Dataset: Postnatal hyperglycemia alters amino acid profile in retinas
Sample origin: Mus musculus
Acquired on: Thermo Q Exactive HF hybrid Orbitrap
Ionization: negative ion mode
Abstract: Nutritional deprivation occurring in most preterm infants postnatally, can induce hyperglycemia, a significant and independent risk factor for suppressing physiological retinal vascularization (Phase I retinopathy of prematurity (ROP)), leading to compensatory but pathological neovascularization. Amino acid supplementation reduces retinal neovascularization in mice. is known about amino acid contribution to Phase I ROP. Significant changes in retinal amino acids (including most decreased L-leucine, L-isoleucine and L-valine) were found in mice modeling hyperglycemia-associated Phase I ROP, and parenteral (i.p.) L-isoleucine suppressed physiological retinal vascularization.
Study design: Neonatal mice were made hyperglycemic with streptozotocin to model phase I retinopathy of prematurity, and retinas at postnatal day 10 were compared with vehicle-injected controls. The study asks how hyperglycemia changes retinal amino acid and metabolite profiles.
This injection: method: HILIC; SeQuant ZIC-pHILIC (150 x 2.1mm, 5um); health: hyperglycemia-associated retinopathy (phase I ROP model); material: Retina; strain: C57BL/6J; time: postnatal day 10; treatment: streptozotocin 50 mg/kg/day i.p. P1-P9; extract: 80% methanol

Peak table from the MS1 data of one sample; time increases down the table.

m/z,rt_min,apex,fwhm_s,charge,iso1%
91.0054,19.16,1.8e4,25,-,-
238.8911,19.19,1.7e5,20,-,-
265.0566,19.19,9.2e4,27,1,8
219.0656,19.19,4.9e4,27,-,-
146.0941,19.19,3.4e4,19,-,-
353.1778,19.19,2.4e4,16,-,-
313.1853,19.21,1.3e5,25,1,14
229.0799,19.21,1.1e5,28,1,8
260.8732,19.21,3.5e4,21,-,-
419.1497,19.21,3.0e4,21,-,-
241.0855,19.21,2.8e4,29,-,-
433.1442,19.21,2.2e4,17,-,-
145.1282,19.25,5.0e4,19,-,-
94.9959,19.25,2.9e4,11,-,-
230.0751,19.27,4.4e4,34,-,-
91.0048,19.27,1.8e4,9,-,-
157.1223,19.30,5.6e4,195,-,-
486.9453,19.32,1.8e4,16,-,-
118.9170,19.34,3.3e4,30,-,-
118.9408,19.36,6.7e4,179,-,-
94.9629,19.39,2.8e4,23,-,-
91.0385,19.39,2.2e4,19,-,-
158.9242,19.41,5.0e4,22,-,-
340.8395,19.43,4.2e4,16,-,-
194.9388,19.48,2.2e4,8,-,-
91.0388,19.57,2.0e4,10,-,-
94.9962,19.62,2.7e4,21,-,-
313.9306,19.62,2.2e4,36,-,-
264.9080,19.64,2.9e4,33,-,-
194.9389,19.64,2.3e4,12,-,-
224.9151,19.73,5.9e4,40,-,-
93.0177,19.73,4.5e4,11,-,-
98.9656,19.73,2.0e4,51,-,-
94.9624,19.75,2.7e4,10,-,-
294.9031,19.78,4.5e4,35,-,-
398.8240,19.80,3.3e4,18,-,-
334.8959,19.80,3.1e4,29,-,-
268.9240,19.80,1.8e4,36,-,-
192.9186,19.82,1.9e4,35,-,-
194.9389,19.85,2.2e4,8,-,-
93.0177,19.89,4.7e4,10,-,-
173.9565,19.94,7.2e4,340,1,15
232.9240,19.94,6.7e4,188,-,-
94.9630,19.94,2.7e4,17,-,-
174.9538,19.96,4.5e4,213,-,-
94.9964,19.96,2.6e4,15,-,-
91.0388,19.96,2.4e4,56,-,-
154.9462,20.01,8.8e4,206,-,-
315.0448,20.05,2.8e4,35,-,-
94.9624,20.05,2.8e4,11,-,-
91.0049,20.05,1.8e4,11,-,-
107.9329,20.07,6.6e4,485,-,-
174.1004,20.07,3.5e4,19,-,-
257.0862,20.10,5.8e4,29,-,-
178.0587,20.10,5.7e4,29,1,8
93.0177,20.10,4.9e4,19,-,-
147.0287,20.10,3.6e4,65,-,-
293.0629,20.10,3.6e4,33,-,-
92.0242,20.10,3.4e4,332,-,-
173.1438,20.10,2.6e4,27,-,-
475.1619,20.10,1.8e4,21,-,-
301.0501,20.12,7.7e4,36,1,12
341.0426,20.12,2.7e4,33,-,-
369.1975,20.14,9.7e4,19,-,-
347.2156,20.14,4.6e4,19,-,-
258.0814,20.14,3.7e4,24,-,-
94.9630,20.14,2.6e4,19,-,-
279.0682,20.16,4.3e4,33,1,10
229.0612,20.16,3.0e4,28,-,-
156.0767,20.16,2.5e4,28,-,-
293.0534,20.16,1.8e4,31,-,-
235.0781,20.19,1.4e5,33,1,7
391.1798,20.19,3.7e4,21,1,13
379.2059,20.19,2.8e4,19,-,-
205.0937,20.21,5.7e4,28,-,-
114.9351,20.21,5.2e4,248,-,-
138.0922,20.21,3.2e4,24,-,-
173.0618,20.21,2.5e4,7,-,-
271.0809,20.21,2.5e4,27,-,-
295.0332,20.21,2.3e4,31,-,-
245.0865,20.25,2.2e4,27,-,-
94.9958,20.27,2.9e4,39,-,-
182.1082,20.27,2.0e4,27,-,-
93.0177,20.29,4.5e4,16,-,-
106.0398,20.41,6.3e4,12,-,-
118.9170,20.54,3.1e4,42,-,-
94.9963,20.54,2.7e4,14,-,-
146.9648,20.64,1.2e5,229,-,-
187.1191,20.64,6.9e4,24,1,7
94.9629,20.64,2.6e4,12,-,-
98.9656,20.66,2.0e4,45,-,-
194.9389,20.68,2.3e4,22,-,-
93.0177,20.75,4.4e4,21,-,-
117.9274,20.75,2.1e4,62,-,-
94.9965,20.78,2.2e4,7,-,-
74.9926,20.82,1.9e4,285,-,-
94.9959,20.89,2.7e4,26,-,-
194.9389,20.91,2.6e4,19,-,-
91.0388,20.96,2.4e4,24,-,-
91.0365,20.96,1.8e4,39,-,-
93.0177,21.03,4.4e4,15,-,-
264.9080,21.07,3.4e4,218,-,-
94.9625,21.07,2.6e4,17,-,-
194.9389,21.17,2.5e4,53,-,-
91.0388,21.17,2.4e4,58,-,-
96.9762,21.21,7.5e4,50,-,-
106.0398,21.21,4.4e4,15,-,-
93.0177,21.24,4.8e4,10,-,-
94.9629,21.26,2.5e4,11,-,-
94.9961,21.33,2.5e4,12,-,-
93.0177,21.49,4.2e4,22,-,-
106.0398,21.51,3.7e4,6,-,-
180.9571,21.60,2.3e4,191,-,-
91.0050,21.72,1.8e4,35,-,-
93.0177,21.81,4.3e4,8,-,-
406.9020,21.81,2.7e4,197,1,26
328.9247,21.83,3.0e4,175,-,-
94.9964,21.83,2.5e4,14,-,-
158.9334,21.86,4.1e4,216,-,-
224.9057,21.88,3.0e4,223,-,-
91.0365,21.90,1.9e4,26,-,-
156.9420,21.95,1.3e5,195,-,-
94.9959,21.95,2.6e4,18,-,-
194.9389,22.00,2.3e4,19,-,-
93.0177,22.04,4.5e4,22,-,-
114.9504,22.14,1.9e4,418,-,-
94.9964,22.18,2.3e4,7,-,-
93.0177,22.30,4.9e4,6,-,-
94.9630,22.32,2.5e4,12,-,-
91.0388,22.37,2.3e4,25,-,-
314.8854,22.39,1.8e4,153,-,-
96.9762,22.43,7.4e4,158,-,-
93.0177,22.46,5.0e4,10,-,-
222.9142,22.50,8.8e4,198,-,-
94.9960,22.50,2.6e4,25,-,-
172.9693,22.53,3.5e4,226,-,-
91.0365,22.53,1.8e4,35,-,-
262.9070,22.60,6.3e4,214,-,-
91.0388,22.60,2.4e4,17,-,-
196.9347,22.66,2.4e4,179,-,-
106.0398,22.71,4.1e4,6,-,-
94.9624,22.71,2.3e4,15,-,-
250.9472,22.76,3.3e4,177,-,-
194.9390,22.78,2.2e4,32,-,-
354.8785,22.83,1.8e4,105,-,-
94.9963,22.85,2.5e4,12,-,-
93.0177,22.87,4.7e4,17,-,-
194.9514,22.87,2.2e4,176,-,-
254.9186,22.92,3.0e4,181,-,-
328.8790,22.94,4.5e4,219,-,-
94.9628,22.94,2.4e4,21,-,-
94.9963,22.96,2.4e4,6,-,-
106.0398,23.13,3.6e4,13,-,-
94.9631,23.13,2.0e4,13,-,-
94.9958,23.15,2.4e4,26,-,-
288.8864,23.22,2.2e4,119,-,-
264.8985,23.26,2.0e4,220,-,-
370.8723,23.31,2.0e4,91,-,-
434.8431,23.36,2.0e4,97,-,-
91.0051,23.40,1.9e4,19,-,-
94.9964,23.45,2.3e4,8,-,-
93.0177,23.56,4.7e4,29,-,-
91.0388,23.56,2.8e4,55,-,-
156.9073,23.59,1.2e5,25,1,19
114.9351,23.59,4.1e4,26,-,-
160.9089,23.59,3.8e4,28,-,-
91.0054,23.59,1.8e4,14,-,-
94.9630,23.63,2.2e4,15,-,-
91.0367,23.66,1.9e4,19,-,-
93.0177,23.70,4.4e4,21,-,-
394.8506,23.73,3.1e4,107,-,-
94.9957,23.77,1.9e4,17,-,-
244.9053,23.86,2.3e4,213,-,-
238.9125,23.89,2.0e4,72,-,-
135.0301,23.93,2.2e4,35,-,-
310.8773,23.96,1.9e4,109,-,-
436.8442,23.96,1.8e4,67,-,-
416.8416,23.96,1.8e4,53,-,-
344.8768,23.98,4.6e4,60,-,-
114.9351,23.98,3.8e4,14,-,-
291.8949,24.00,5.2e4,69,-,-
258.9088,24.00,2.0e4,69,-,-
100.9665,24.00,1.9e4,6,-,-
91.0055,24.00,1.8e4,4,-,-
93.0177,24.02,5.1e4,17,-,-
364.8731,24.02,4.7e4,30,-,-
311.8911,24.05,4.0e4,60,1,12
417.8549,24.05,3.3e4,28,-,-
397.8588,24.05,3.3e4,40,-,-
94.9963,24.05,2.3e4,12,-,-
373.8844,24.05,1.9e4,25,-,-
408.8543,24.05,1.8e4,25,-,-
450.8412,24.09,3.1e4,26,-,-
376.8646,24.12,2.3e4,25,-,-
353.8882,24.12,2.2e4,35,-,-
91.0388,24.16,3.3e4,74,-,-
101.0230,24.16,2.4e4,16,-,-
406.8702,24.16,1.8e4,29,-,-
94.9958,24.19,2.0e4,28,-,-
135.0300,24.31,2.1e4,18,-,-
